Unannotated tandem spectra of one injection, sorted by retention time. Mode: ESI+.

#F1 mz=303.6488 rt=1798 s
104.1052: 44%; 145.0861: 26%; 163.0157: 25%; 183.9748: 30%; 184.0711: 100%; 187.0522: 31%; 202.8874: 26%; 209.0500: 35%; 237.1210: 28%; 240.1045: 29%; 245.8990: 25%; 259.1248: 32%; 273.0945: 36%; 290.9012: 31%.

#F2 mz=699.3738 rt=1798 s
175.1536: 23%; 318.1403: 18%; 371.1605: 18%; 372.1658: 19%; 420.8611: 22%; 439.3400: 100%; 440.3435: 73%; 491.7250: 20%; 527.6691: 23%; 533.6390: 22%; 628.3445: 21%; 636.9591: 21%; 650.1635: 18%; 689.4711: 19%.

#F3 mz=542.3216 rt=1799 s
104.1066: 46%; 146.9833: 35%; 297.1628: 23%; 420.1867: 24%; 473.1950: 31%; 483.2514: 48%; 484.2776: 30%; 498.4961: 48%; 507.4942: 55%; 508.0072: 33%; 512.2686: 25%; 539.8228: 25%; 540.4255: 33%; 542.3160: 100%.

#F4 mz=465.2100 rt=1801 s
128.0792: 23%; 254.9919: 24%; 380.8296: 24%; 383.1645: 39%; 393.0673: 25%; 402.1692: 45%; 419.1812: 42%; 435.6906: 23%; 437.1888: 38%; 438.1935: 52%; 442.1940: 100%; 443.3588: 32%; 444.2010: 35%; 454.5051: 25%.

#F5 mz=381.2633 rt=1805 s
117.0675: 17%; 118.0768: 19%; 171.0628: 23%; 178.9753: 15%; 243.0783: 16%; 258.9488: 16%; 308.8786: 20%; 319.8632: 21%; 334.0465: 16%; 335.0834: 19%; 345.3109: 16%; 356.0673: 23%; 360.8686: 18%; 381.2591: 100%.

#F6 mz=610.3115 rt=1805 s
146.9774: 42%; 170.9985: 46%; 362.0332: 42%; 387.6682: 56%; 422.1270: 46%; 483.2452: 100%; 484.2564: 43%; 525.1046: 48%; 537.2935: 58%; 542.3273: 96%; 543.3190: 97%; 544.0455: 43%; 567.6640: 44%; 569.3286: 48%.

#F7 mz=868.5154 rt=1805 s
104.1121: 22%; 105.1183: 19%; 184.0776: 19%; 337.2714: 28%; 428.3736: 17%; 463.1752: 17%; 483.2431: 65%; 515.8977: 21%; 542.3219: 100%; 604.2991: 17%; 621.7659: 20%; 655.8459: 24%; 708.4959: 17%; 797.7769: 18%.

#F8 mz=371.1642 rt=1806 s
112.9932: 14%; 155.9925: 13%; 191.0341: 13%; 295.2526: 14%; 314.1617: 15%; 322.1080: 14%; 323.1905: 13%; 326.1579: 13%; 344.6900: 15%; 353.2093: 13%; 356.0521: 13%; 360.6757: 18%; 361.8665: 13%; 371.1598: 100%.

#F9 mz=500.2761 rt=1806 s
104.1076: 40%; 226.9479: 35%; 249.0434: 36%; 283.2549: 32%; 302.1792: 36%; 339.2759: 37%; 419.1754: 32%; 421.2119: 32%; 457.2307: 50%; 457.2367: 58%; 461.5370: 33%; 479.1709: 33%; 481.2272: 46%; 500.2757: 100%.

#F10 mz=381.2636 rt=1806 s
177.0116: 25%; 256.9776: 29%; 271.7682: 30%; 275.1922: 33%; 280.9632: 30%; 294.8188: 28%; 316.9882: 29%; 337.2018: 26%; 339.0268: 26%; 355.3619: 47%; 357.8671: 28%; 370.6784: 27%; 371.0346: 35%; 381.2603: 100%.

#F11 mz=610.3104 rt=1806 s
104.1084: 57%; 184.0773: 28%; 283.2716: 32%; 390.8543: 29%; 442.7476: 38%; 483.2529: 61%; 509.9021: 28%; 512.9427: 32%; 540.7380: 34%; 542.3201: 100%; 543.3234: 50%; 564.2994: 31%; 569.6605: 27%; 607.3682: 28%.

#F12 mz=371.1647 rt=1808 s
115.9747: 18%; 137.1481: 17%; 155.0328: 16%; 155.1095: 18%; 156.8110: 14%; 196.9454: 14%; 273.0059: 19%; 277.1359: 17%; 296.1181: 17%; 317.0557: 18%; 330.1141: 18%; 330.3707: 16%; 337.0633: 16%; 371.1628: 100%.

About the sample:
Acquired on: maXis
This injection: run type: medium control; material: plant feed; dose: 2 mg per 100 uL
Title: Autism MIA mouse model 20140808
Keywords: proteomics
